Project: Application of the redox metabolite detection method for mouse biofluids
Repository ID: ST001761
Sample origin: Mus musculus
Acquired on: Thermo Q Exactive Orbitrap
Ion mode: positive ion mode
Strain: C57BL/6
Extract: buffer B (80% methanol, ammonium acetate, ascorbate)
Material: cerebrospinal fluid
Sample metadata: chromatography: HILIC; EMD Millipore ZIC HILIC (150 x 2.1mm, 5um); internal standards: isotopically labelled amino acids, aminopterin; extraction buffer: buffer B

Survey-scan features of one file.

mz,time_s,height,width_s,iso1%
425.287,613,1.8e4,13,-
267.026,613,1.7e4,11,-
162.929,615,8.2e4,46,-
136.950,615,7.5e4,67,-
168.946,615,4.8e4,65,-
203.223,615,4.2e4,82,-
120.972,615,4.2e4,33,-
122.006,615,3.6e4,54,-
344.891,615,3.2e4,13,-
322.909,615,3.0e4,26,-
226.936,615,2.6e4,40,-
74.060,615,2.2e4,13,-
218.895,615,2.0e4,20,-
686.199,615,1.9e4,18,-
266.914,615,1.8e4,15,-
177.112,615,1.8e4,13,-
244.190,615,1.7e4,37,-
268.893,617,4.2e4,18,-
203.955,617,4.0e4,47,-
274.910,617,3.6e4,18,-
137.984,617,3.2e4,22,-
304.899,617,2.8e4,60,-
186.185,617,2.3e4,18,-
218.936,617,2.2e4,15,-
465.376,617,2.1e4,11,-
164.136,617,2.1e4,28,-
251.070,617,2.0e4,15,-
314.146,617,2.0e4,9,-
157.086,617,1.8e4,24,-
535.264,617,1.8e4,9,-
188.129,617,1.8e4,9,-
221.074,617,1.5e4,15,-
365.105,619,7.4e4,34,-
213.048,619,5.2e4,22,-
191.066,619,3.5e4,22,-
183.149,619,2.6e4,9,-
236.897,619,2.2e4,18,-
122.096,619,2.2e4,22,-
117.102,619,2.2e4,11,-
332.005,621,2.4e4,26,-
